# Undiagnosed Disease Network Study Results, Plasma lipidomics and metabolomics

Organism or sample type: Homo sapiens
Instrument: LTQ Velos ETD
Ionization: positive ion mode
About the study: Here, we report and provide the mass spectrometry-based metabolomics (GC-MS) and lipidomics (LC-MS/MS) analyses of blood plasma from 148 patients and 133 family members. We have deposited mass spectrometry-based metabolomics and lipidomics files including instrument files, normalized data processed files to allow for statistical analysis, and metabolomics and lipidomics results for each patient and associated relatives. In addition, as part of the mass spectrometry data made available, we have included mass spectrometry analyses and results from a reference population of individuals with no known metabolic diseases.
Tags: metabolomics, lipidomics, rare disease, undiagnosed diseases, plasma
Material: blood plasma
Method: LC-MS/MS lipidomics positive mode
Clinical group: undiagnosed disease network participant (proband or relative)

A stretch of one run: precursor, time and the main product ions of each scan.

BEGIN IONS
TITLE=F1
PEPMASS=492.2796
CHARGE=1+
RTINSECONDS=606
109.135 6
111.058 11
113.096 15
115.144 11
123.066 23
125.128 10
131.115 6
137.129 7
141.084 9
155.120 6
157.103 19
171.046 8
179.167 5
181.233 7
248.262 14
255.049 6
361.228 6
362.214 22
378.215 5
415.210 9
425.386 12
429.172 12
430.387 6
431.487 5
432.379 32
433.394 10
434.408 11
441.423 7
446.942 10
448.351 6
455.494 8
457.013 45
473.426 23
474.328 95
475.251 100
483.891 17
END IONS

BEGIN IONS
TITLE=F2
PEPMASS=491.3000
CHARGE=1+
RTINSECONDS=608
207.168 3
219.061 3
223.217 3
253.245 3
263.220 4
269.175 3
277.140 3
279.191 3
305.244 4
318.266 7
319.237 3
329.217 3
349.320 3
351.407 3
361.295 9
371.266 4
377.279 6
379.176 5
389.466 3
391.242 5
403.222 17
417.449 5
429.421 6
431.208 22
433.379 12
435.395 3
445.410 9
447.293 9
449.496 3
455.261 12
456.294 10
463.311 5
473.389 100
474.289 23
482.572 5
483.299 4
END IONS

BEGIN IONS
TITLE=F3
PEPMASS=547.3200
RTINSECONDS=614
211.143 3
221.120 3
255.148 4
303.233 5
309.352 4
313.315 3
319.333 4
327.240 4
329.193 3
361.045 3
374.364 3
375.368 3
389.313 4
393.284 3
401.273 4
417.244 13
431.450 4
433.331 5
434.444 4
443.316 4
445.354 4
459.340 9
485.406 3
487.318 18
488.366 4
489.311 17
501.497 4
503.442 6
511.440 10
512.369 13
515.600 5
528.513 33
529.489 100
530.403 39
536.259 4
538.746 7
END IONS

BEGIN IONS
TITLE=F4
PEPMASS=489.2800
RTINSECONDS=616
123.115 4
179.165 3
265.261 4
269.229 4
283.168 5
297.112 4
317.258 7
335.245 3
357.292 5
359.278 10
371.301 4
375.351 4
377.264 10
383.253 3
389.342 4
395.313 4
401.206 16
403.175 4
404.951 3
415.368 5
428.257 5
429.237 19
430.119 4
431.223 16
433.343 4
443.156 6
445.353 53
446.333 19
447.404 5
452.524 4
453.351 13
454.472 5
470.555 16
471.417 100
472.301 39
480.817 44
END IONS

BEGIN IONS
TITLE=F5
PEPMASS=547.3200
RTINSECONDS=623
177.150 4
221.076 4
285.215 4
309.317 6
321.358 5
349.190 4
357.330 4
359.096 5
361.423 4
373.219 4
375.398 5
388.953 6
403.391 5
417.322 20
419.104 6
431.324 5
433.401 6
443.327 4
447.395 7
449.328 4
459.255 9
471.220 4
473.332 7
487.284 28
488.309 6
489.334 19
501.395 4
503.347 11
510.658 4
511.567 9
512.352 10
515.356 4
528.603 33
529.515 100
530.393 49
538.754 5
END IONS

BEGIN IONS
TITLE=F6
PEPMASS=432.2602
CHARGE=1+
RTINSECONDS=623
85.110 2
191.184 3
229.156 2
275.250 2
283.339 3
289.231 5
293.273 3
295.286 2
303.258 4
307.184 3
312.295 4
313.278 8
319.256 4
321.035 9
323.019 5
333.326 3
345.158 4
356.292 2
359.160 5
373.083 8
375.292 7
377.262 2
387.389 8
389.356 3
397.341 7
398.281 5
405.429 7
414.471 6
415.370 100
416.239 35
425.041 2
END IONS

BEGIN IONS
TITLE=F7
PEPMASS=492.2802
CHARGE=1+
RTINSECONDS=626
111.108 7
114.984 7
123.110 12
125.076 4
131.106 4
137.076 6
141.077 4
155.098 4
157.078 10
165.194 5
171.156 4
185.238 4
248.082 5
287.087 4
320.332 5
338.394 11
361.309 3
362.247 23
391.241 4
392.261 4
415.292 6
417.303 5
418.401 5
425.435 4
429.730 7
432.201 20
433.245 4
434.382 5
447.256 10
448.423 5
455.679 9
457.139 22
473.540 20
474.412 100
475.360 52
483.748 13
END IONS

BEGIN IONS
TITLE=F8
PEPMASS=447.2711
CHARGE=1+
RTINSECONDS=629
95.075 6
97.103 15
99.029 19
101.102 7
109.079 7
111.080 8
113.056 12
115.092 13
123.063 15
126.074 8
127.057 6
141.132 17
142.152 10
143.092 6
153.193 6
155.076 7
157.033 17
165.169 6
169.097 26
171.132 7
204.260 9
289.169 11
290.201 15
294.343 6
318.177 29
371.161 11
388.300 8
390.270 6
395.220 6
397.309 9
403.246 10
412.267 14
413.177 28
429.268 17
430.376 64
431.235 100
END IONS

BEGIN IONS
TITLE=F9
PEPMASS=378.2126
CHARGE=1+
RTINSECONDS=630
97.081 19
99.062 40
101.047 24
109.123 15
111.063 35
113.069 19
115.117 40
121.123 9
123.141 18
125.124 7
131.145 9
137.130 11
141.134 20
142.172 9
153.164 5
155.204 13
157.084 36
159.109 6
163.160 5
171.145 6
173.173 6
222.965 7
248.215 29
257.226 5
262.185 7
285.171 9
304.304 5
311.359 5
318.140 22
320.240 6
333.348 5
336.404 5
342.328 16
343.152 14
360.170 100
361.275 81
END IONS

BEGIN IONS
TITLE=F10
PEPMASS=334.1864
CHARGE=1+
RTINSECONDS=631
97.027 35
101.109 30
111.148 14
113.115 21
115.061 27
123.073 22
127.099 6
131.111 6
139.153 11
149.061 15
155.125 6
157.017 17
159.164 7
167.082 20
169.116 20
171.146 28
187.170 11
189.044 5
199.177 7
204.136 8
215.206 13
225.147 5
241.085 18
243.258 6
256.137 11
257.322 6
263.248 5
271.315 6
274.294 19
276.213 6
277.303 5
289.171 5
298.237 10
299.245 16
316.167 62
317.237 100
END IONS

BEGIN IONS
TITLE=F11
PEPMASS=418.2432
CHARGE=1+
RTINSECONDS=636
123.137 6
125.082 4
127.136 8
149.041 4
157.097 4
193.207 5
195.160 7
223.162 5
227.126 4
261.252 5
263.263 5
275.118 15
277.310 5
279.215 7
289.222 5
291.193 5
293.128 8
305.303 4
307.294 15
317.342 4
319.251 5
321.257 7
331.355 11
335.305 7
345.280 7
359.167 22
361.126 15
363.189 17
373.323 9
375.176 9
377.296 5
383.353 13
384.179 6
391.289 9
401.314 100
402.276 31
END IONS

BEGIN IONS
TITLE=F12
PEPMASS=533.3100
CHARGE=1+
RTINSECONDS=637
249.241 2
265.260 4
279.276 3
343.312 2
387.263 2
391.408 2
393.391 2
403.305 6
417.504 2
419.321 4
433.370 2
445.309 6
457.396 2
459.364 3
473.330 14
475.309 10
479.570 4
487.440 8
489.308 3
497.480 37
498.437 4
515.438 100
516.382 13
521.971 4
524.816 19
END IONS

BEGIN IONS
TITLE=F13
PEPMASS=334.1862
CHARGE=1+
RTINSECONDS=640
97.134 30
99.135 13
101.063 20
109.108 11
111.099 8
113.137 11
115.114 20
121.099 6
123.103 11
131.122 8
141.170 8
143.095 5
149.116 9
157.085 15
167.179 10
169.043 21
171.154 20
177.190 5
203.186 5
204.162 9
215.174 12
247.106 5
250.201 5
252.280 6
257.276 10
260.261 6
271.177 12
274.139 12
276.136 10
278.211 11
290.267 5
298.251 6
299.181 19
306.292 8
316.166 74
317.169 100
END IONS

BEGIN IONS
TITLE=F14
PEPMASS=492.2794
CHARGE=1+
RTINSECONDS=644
111.097 12
113.144 9
115.090 6
123.024 16
125.147 8
139.117 6
141.175 7
151.124 5
153.128 5
157.184 18
169.135 5
171.079 5
215.149 5
248.266 7
287.191 5
319.272 5
345.134 6
362.232 27
403.744 5
415.244 5
416.984 8
429.175 8
431.766 7
432.405 30
433.677 5
434.331 7
438.967 8
445.363 5
446.506 5
447.447 7
448.452 8
457.349 30
473.453 22
474.396 100
475.240 71
483.744 18
END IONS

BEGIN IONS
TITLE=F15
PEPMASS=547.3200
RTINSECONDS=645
255.205 4
267.202 5
289.121 3
293.193 4
295.285 4
303.184 6
343.253 4
347.330 4
359.238 5
363.236 4
389.392 4
415.281 7
417.203 22
431.398 5
433.384 5
434.369 4
443.346 5
445.455 4
447.231 8
459.349 10
471.285 4
473.329 7
485.398 6
487.258 19
488.294 4
489.333 12
501.291 4
503.284 12
510.871 5
511.520 11
512.337 10
528.635 35
529.458 100
530.344 37
538.114 5
539.171 5
END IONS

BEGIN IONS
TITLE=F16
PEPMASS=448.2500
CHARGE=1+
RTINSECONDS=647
97.087 12
99.097 21
101.024 11
109.123 12
111.009 8
113.023 17
115.020 14
123.119 15
127.041 7
137.113 11
141.073 14
142.102 8
155.124 9
157.047 10
165.091 8
169.086 24
171.181 8
187.041 10
204.045 8
289.192 10
290.203 18
300.956 8
308.231 8
318.225 35
371.177 17
381.149 9
385.119 8
390.266 7
397.322 8
403.258 12
412.207 8
413.267 30
429.438 21
430.370 47
431.226 100
439.499 7
END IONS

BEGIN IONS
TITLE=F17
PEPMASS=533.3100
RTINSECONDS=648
265.287 5
271.177 3
277.246 5
279.246 2
343.270 2
361.299 2
385.165 2
403.320 7
415.502 3
417.296 2
419.362 2
433.277 3
445.346 6
457.356 3
459.240 2
473.334 13
474.057 3
475.163 8
479.554 4
487.292 5
489.164 3
490.082 2
496.734 2
497.464 40
498.416 4
514.335 5
515.454 100
516.433 9
524.756 15
END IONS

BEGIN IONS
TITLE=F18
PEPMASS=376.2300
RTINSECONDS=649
95.094 3
97.059 12
99.065 34
101.100 3
113.059 9
115.078 6
123.146 7
125.161 4
127.127 4
137.170 4
141.104 5
157.142 47
167.100 3
169.160 9
171.189 6
215.121 3
229.194 3
246.269 5
258.238 3
283.249 3
285.273 3
289.111 3
299.238 6
301.268 4
313.289 4
316.138 12
317.221 7
318.303 4
325.322 5
331.235 4
333.208 4
340.309 3
341.208 41
348.317 4
358.342 31
359.191 100
END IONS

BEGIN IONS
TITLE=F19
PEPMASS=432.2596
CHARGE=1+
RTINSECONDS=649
123.120 3
127.098 3
165.130 2
169.213 2
223.201 3
251.225 3
271.155 2
275.100 3
279.101 3
283.247 2
289.270 4
293.204 3
303.288 6
311.318 4
312.257 5
313.343 6
319.235 3
321.041 8
323.134 3
333.328 5
335.076 2
345.086 4
359.309 3
373.152 12
375.203 6
377.168 2
382.347 2
386.729 2
387.372 6
389.305 6
391.478 3
397.377 11
398.247 4
405.294 4
415.314 100
416.244 51
END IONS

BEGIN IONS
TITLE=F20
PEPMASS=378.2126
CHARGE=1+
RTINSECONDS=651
85.009 9
97.072 39
99.060 55
101.116 28
109.102 16
110.120 10
111.130 30
113.053 41
115.074 41
129.101 8
131.032 8
137.026 11
138.104 9
155.050 7
157.051 34
159.156 13
171.182 10
181.149 9
220.001 9
231.218 11
248.243 34
261.749 11
290.277 8
311.307 8
315.237 10
317.267 7
318.187 30
320.257 11
327.283 7
332.296 10
333.295 7
334.291 12
343.171 15
359.425 10
360.261 94
361.232 100
END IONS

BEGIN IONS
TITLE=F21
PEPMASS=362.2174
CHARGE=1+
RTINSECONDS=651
95.031 6
97.083 11
99.037 16
101.074 12
109.120 4
111.129 6
113.136 14
115.084 3
123.110 6
132.178 4
137.158 4
139.148 3
141.087 5
151.033 3
153.170 2
157.049 11
181.141 5
215.136 3
232.154 5
259.122 4
275.254 4
287.111 3
299.136 8
301.263 2
302.192 6
303.166 4
304.233 3
305.038 4
311.336 3
316.283 3
317.336 4
327.251 7
334.336 3
343.397 6
344.340 33
345.172 100
END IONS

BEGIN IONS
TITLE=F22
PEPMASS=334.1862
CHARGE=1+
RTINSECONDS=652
99.089 6
101.118 27
109.136 11
111.084 14
115.118 21
127.143 4
130.943 6
135.157 6
141.165 8
149.072 13
155.073 7
157.099 13
167.187 12
169.134 24
171.187 30
203.232 5
204.197 5
206.207 4
207.255 5
209.219 4
220.143 5
224.177 4
225.083 5
233.229 4
257.240 7
271.209 7
274.215 16
275.201 5
276.265 9
278.288 5
288.201 7
298.181 7
299.263 27
306.375 6
316.242 72
317.143 100
END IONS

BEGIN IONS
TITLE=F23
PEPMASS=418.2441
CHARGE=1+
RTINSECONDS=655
95.086 5
109.101 5
123.080 3
123.117 5
149.131 2
201.812 2
280.134 2
335.834 3
360.840 100
401.299 3
END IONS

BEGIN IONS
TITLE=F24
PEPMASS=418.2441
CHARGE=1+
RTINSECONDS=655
123.140 3
127.128 6
137.180 3
151.126 3
153.149 3
195.202 7
219.151 3
233.280 3
249.248 3
263.263 3
265.268 3
275.316 8
291.254 4
293.282 8
299.214 5
305.256 5
307.322 7
313.297 4
319.223 5
321.224 4
331.397 12
337.081 4
342.224 4
345.357 6
359.282 14
361.206 11
363.254 14
373.265 8
375.371 7
377.153 3
383.327 9
384.157 6
391.437 3
400.454 5
401.406 100
402.259 30
END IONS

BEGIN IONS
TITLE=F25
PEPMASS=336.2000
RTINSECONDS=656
99.020 6
101.053 5
109.087 3
112.995 6
117.904 3
123.064 7
131.126 6
137.152 3
157.146 4
161.117 3
173.116 3
178.206 3
195.249 5
204.261 3
209.201 4
211.187 3
218.263 5
220.126 6
222.228 11
234.223 3
247.269 2
248.291 7
258.111 4
274.239 3
275.263 6
276.086 14
277.094 6
278.133 10
290.233 9
291.154 3
301.304 6
304.227 3
308.349 6
318.219 100
319.257 47
328.044 3
END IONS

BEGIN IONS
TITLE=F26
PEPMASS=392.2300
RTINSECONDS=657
99.086 29
107.090 6
109.090 10
111.127 6
115.136 11
123.138 13
125.121 8
136.851 7
141.175 13
149.104 55
150.005 37
157.124 19
167.088 15
169.159 9
171.092 6
173.147 6
195.148 6
196.243 7
222.233 7
227.169 6
261.129 9
262.095 16
279.285 31
280.205 61
304.242 9
311.242 7
321.130 5
329.184 14
332.172 15
333.187 17
334.163 7
347.285 11
348.242 9
357.305 36
374.288 100
375.324 94
END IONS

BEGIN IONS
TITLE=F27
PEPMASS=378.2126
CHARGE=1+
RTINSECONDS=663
97.029 17
101.029 15
111.065 17
113.106 28
115.088 19
123.140 7
131.034 5
137.094 3
141.109 11
142.069 6
157.104 26
169.082 4
195.105 4
208.236 3
222.093 3
223.125 3
230.904 5
239.261 3
242.923 6
248.191 12
287.168 7
290.221 4
293.203 3
309.093 3
315.051 3
316.301 3
318.231 14
319.334 6
320.212 5
333.280 3
335.124 3
343.294 9
350.287 4
360.259 45
361.225 52
378.218 100
END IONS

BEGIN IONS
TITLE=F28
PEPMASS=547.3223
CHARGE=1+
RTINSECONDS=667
259.184 4
267.226 5
284.888 4
305.190 4
309.316 4
339.243 4
343.258 5
357.210 4
364.995 4
373.281 5
401.067 6
415.189 4
417.282 20
433.119 6
435.292 7
443.331 5
445.370 5
447.375 5
448.834 4
459.308 16
470.314 4
471.266 5
473.229 6
475.243 4
485.382 7
487.175 22
488.756 4
489.398 7
502.452 4
503.434 9
511.424 13
512.380 10
528.582 24
529.410 100
530.413 33
538.602 6
END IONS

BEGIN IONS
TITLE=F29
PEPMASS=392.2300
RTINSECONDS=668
97.046 21
109.085 6
113.149 36
114.117 6
115.128 12
123.137 10
125.110 7
127.058 9
131.032 5
141.179 8
149.002 62
150.076 41
153.121 8
157.134 22
167.077 14
169.167 6
170.811 7
195.154 6
196.206 6
261.166 7
262.175 12
278.307 8
279.225 28
280.217 49
305.211 5
315.188 11
329.257 11
332.332 12
334.303 10
341.042 8
348.268 6
350.339 9
356.216 9
357.232 33
374.301 65
375.216 100
END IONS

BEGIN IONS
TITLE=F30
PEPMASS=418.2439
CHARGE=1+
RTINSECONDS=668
95.085 2
109.101 2
123.043 2
123.081 2
123.117 2
133.086 3
249.109 2
263.902 2
331.300 2
335.833 3
360.840 100
376.457 13
377.459 8
401.308 3
END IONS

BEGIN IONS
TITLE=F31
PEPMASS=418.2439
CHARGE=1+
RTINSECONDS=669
109.117 4
123.107 6
137.134 4
169.144 4
191.085 4
195.198 12
197.144 5
233.200 4
275.111 9
277.304 4
279.151 5
289.216 6
291.271 4
303.210 5
305.279 6
307.236 7
313.309 7
319.158 8
321.182 6
331.275 19
342.253 4
345.131 7
347.241 7
357.281 5
359.413 86
360.405 15
361.173 14
363.244 20
373.318 10
375.201 10
377.353 10
383.386 13
384.170 6
401.231 100
402.312 31
410.844 5
END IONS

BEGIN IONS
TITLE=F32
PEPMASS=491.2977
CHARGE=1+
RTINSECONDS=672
111.124 11
115.060 6
132.066 7
139.034 6
155.092 5
156.063 9
157.077 14
165.062 5
171.151 9
173.035 66
207.218 5
248.082 6
361.408 9
362.238 36
378.211 6
389.678 7
403.396 13
404.386 9
415.153 9
417.351 9
425.439 6
429.411 5
430.402 7
431.409 8
432.328 33
433.461 10
434.486 33
446.488 6
447.395 9
448.389 12
456.477 11
457.347 23
473.428 44
474.426 100
475.268 70
483.977 6
END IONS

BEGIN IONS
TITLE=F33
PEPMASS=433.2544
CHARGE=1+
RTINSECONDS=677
113.093 3
123.133 5
169.199 3
247.176 4
258.930 3
261.160 3
274.986 5
279.187 5
289.258 6
303.258 5
311.363 5
313.257 9
314.169 4
319.148 5
321.105 7
323.029 4
329.157 5
331.247 3
333.217 3
345.179 7
356.307 3
369.048 3
371.267 4
373.360 15
375.276 11
377.288 4
387.228 3
388.231 3
389.288 10
392.447 12
397.301 10
398.278 6
403.226 3
405.381 7
415.328 100
416.238 54
END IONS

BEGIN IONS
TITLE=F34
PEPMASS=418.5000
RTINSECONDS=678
90.076 2
93.054 3
93.060 3
97.065 7
99.044 6
109.064 4
113.060 4
115.076 4
123.080 5
131.018 3
263.192 3
358.844 25
360.835 4
376.457 100
377.460 17
END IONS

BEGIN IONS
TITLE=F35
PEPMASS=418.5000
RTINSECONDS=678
358.428 100
359.427 13
376.375 9
377.371 6
383.220 4
400.428 7
401.225 19
END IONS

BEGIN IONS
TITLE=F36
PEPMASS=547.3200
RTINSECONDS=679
123.037 3
255.272 4
267.133 4
268.962 5
275.198 3
283.263 3
295.259 8
303.197 4
341.214 4
357.253 3
359.287 3
377.322 5
393.345 3
403.210 3
415.139 4
417.318 19
433.347 5
443.261 6
447.428 3
453.233 3
459.319 12
471.457 5
485.417 6
486.695 4
487.353 17
489.394 15
501.435 4
502.440 3
503.343 9
511.304 12
512.307 8
515.357 5
528.586 27
529.462 100
530.373 34
538.338 4
END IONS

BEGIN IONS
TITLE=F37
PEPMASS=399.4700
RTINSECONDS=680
98.984 3
101.096 8
123.042 6
125.001 4
137.058 3
143.011 10
181.084 4
183.063 3
195.100 4
199.073 100
209.078 3
211.095 2
225.088 2
243.100 4
267.121 6
269.136 3
296.292 2
299.162 35
311.146 3
381.315 4
END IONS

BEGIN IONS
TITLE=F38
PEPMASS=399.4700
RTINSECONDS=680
199.032 14
255.188 2
267.070 2
299.150 100
311.214 5
339.124 3
353.309 3
358.435 5
381.211 11
END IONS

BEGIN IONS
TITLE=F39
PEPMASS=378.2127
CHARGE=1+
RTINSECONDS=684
93.115 4
97.126 18
99.075 27
101.122 10
111.017 8
113.092 12
115.091 28
123.123 13
125.154 3
131.119 3
137.155 5
138.988 5
141.138 12
149.145 4
155.140 5
157.073 15
159.158 6
171.200 3
183.042 4
203.259 3
222.174 3
231.105 5
232.174 3
248.198 19
289.203 4
290.193 4
311.125 3
317.936 7
320.221 7
327.220 4
332.246 5
336.149 3
343.243 8
360.336 51
361.196 31
378.213 100
END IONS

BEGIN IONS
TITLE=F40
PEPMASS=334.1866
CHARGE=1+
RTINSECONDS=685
81.087 6
97.108 31
99.111 18
101.141 35
113.141 26
115.051 28
123.045 11
123.915 5
125.152 9
127.129 7
130.984 8
141.169 8
149.137 21
153.118 8
155.114 8
157.067 21
167.117 21
169.165 31
171.186 32
204.257 12
215.127 20
225.131 5
229.053 5
243.225 6
246.234 6
257.157 6
259.104 7
267.201 9
274.223 15
276.253 9
292.138 9
297.995 7
299.108 19
316.206 63
317.199 100
325.784 6
END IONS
